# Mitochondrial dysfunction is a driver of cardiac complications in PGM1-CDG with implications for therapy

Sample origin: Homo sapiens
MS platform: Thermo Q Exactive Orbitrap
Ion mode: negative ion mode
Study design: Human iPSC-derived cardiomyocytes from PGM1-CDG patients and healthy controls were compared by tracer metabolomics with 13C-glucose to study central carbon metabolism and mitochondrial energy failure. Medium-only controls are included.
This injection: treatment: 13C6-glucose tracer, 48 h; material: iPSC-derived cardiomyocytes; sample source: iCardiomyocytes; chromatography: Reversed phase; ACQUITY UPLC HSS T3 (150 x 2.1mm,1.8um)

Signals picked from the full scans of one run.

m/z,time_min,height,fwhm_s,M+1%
184.098,21.16,4.0e6,19,10
141.017,21.17,1.2e7,5,-
130.944,21.20,1.0e7,3,-
130.944,21.22,1.1e7,4,-
464.105,21.22,1.2e6,61,-
147.030,21.26,7.6e5,3,-
130.944,21.31,1.1e7,6,-
99.009,21.31,4.6e5,11,-
119.035,21.34,4.7e6,9,-
286.238,21.34,3.3e6,31,-
147.030,21.34,6.1e5,5,-
243.124,21.34,4.5e5,18,-
130.944,21.35,1.1e7,5,-
147.030,21.39,6.0e5,8,-
157.087,21.41,1.1e7,6,-
287.242,21.41,6.2e5,25,-
239.090,21.46,5.9e5,18,-
113.097,21.50,3.8e6,21,8
143.071,21.50,2.3e6,22,-
326.197,21.50,7.1e5,25,-
207.012,21.52,4.5e5,12,-
130.944,21.55,1.3e7,3,-
130.087,21.58,5.9e5,30,-
244.155,21.59,1.4e7,9,13
201.113,21.59,6.6e5,20,-
130.944,21.61,1.3e7,8,-
214.109,21.61,1.0e6,46,11
210.150,21.63,1.0e7,9,-
147.030,21.66,6.8e5,4,-
99.009,21.70,5.7e5,32,-
252.124,21.70,5.6e5,31,-
210.150,21.71,1.5e7,16,13
158.119,21.71,6.8e6,58,-
147.030,21.71,7.9e5,9,-
173.082,21.77,4.9e6,16,9
286.166,21.77,1.9e6,24,15
119.035,21.78,4.1e6,48,-
216.124,21.78,1.8e6,15,11
271.155,21.78,1.0e6,21,17
219.143,21.78,8.2e5,176,-
204.124,21.78,4.5e5,129,-
184.098,21.80,9.0e6,15,10
130.944,21.82,1.5e7,12,-
147.030,21.84,7.7e5,6,-
130.944,21.89,1.5e7,15,-
116.929,21.89,1.1e7,45,-
171.103,21.89,5.2e6,21,10
200.129,21.89,2.6e6,34,-
218.140,21.90,7.3e6,62,-
240.070,21.91,7.7e5,12,-
422.203,21.91,4.7e5,16,-
294.132,21.92,9.8e5,12,15
352.158,21.92,9.4e5,91,-
156.103,21.93,1.6e7,7,-
128.108,21.93,3.2e6,17,8
168.103,21.93,5.9e5,41,-
198.114,21.97,2.1e6,39,-
442.300,21.97,5.3e5,12,-
147.030,21.98,8.4e5,6,-
441.297,22.00,1.9e6,13,-
230.140,22.00,4.9e5,58,-
141.092,22.01,5.8e6,35,-
192.139,22.01,7.4e5,21,-
317.208,22.03,1.0e6,19,19
316.176,22.03,6.8e5,28,-
274.166,22.04,2.5e6,23,14
264.137,22.04,9.0e5,20,13
573.116,22.06,4.3e6,12,26
147.030,22.07,8.3e5,8,-
388.270,22.07,7.4e5,24,-
595.098,22.07,5.1e5,13,27
209.118,22.08,6.7e5,18,-
130.944,22.09,1.4e7,8,-
282.207,22.09,7.7e5,27,19
342.228,22.13,2.0e6,19,20
223.145,22.13,1.4e6,22,-
269.088,22.14,5.6e6,42,-
300.254,22.15,1.5e7,10,-
272.187,22.15,8.3e6,5,-
115.920,22.17,8.5e5,2,-
141.016,22.17,6.1e5,4,-
156.103,22.18,1.3e7,9,-
158.119,22.19,6.6e6,29,9
147.030,22.19,7.8e5,28,-
115.040,22.20,4.1e6,127,-
100.077,22.21,6.4e5,34,-
154.124,22.22,5.7e5,19,-
325.249,22.23,1.4e6,22,-
258.171,22.25,9.1e5,21,-
232.155,22.26,7.8e5,23,-
272.187,22.27,1.4e7,15,15
218.140,22.27,7.2e6,29,-
286.238,22.27,4.8e6,23,17
212.166,22.27,3.4e6,19,13
174.114,22.27,2.8e6,16,9
185.082,22.27,2.3e6,15,9
268.119,22.27,2.1e6,18,13
199.098,22.27,7.1e5,23,-
316.212,22.27,4.5e5,35,-
196.062,22.31,7.7e5,14,-
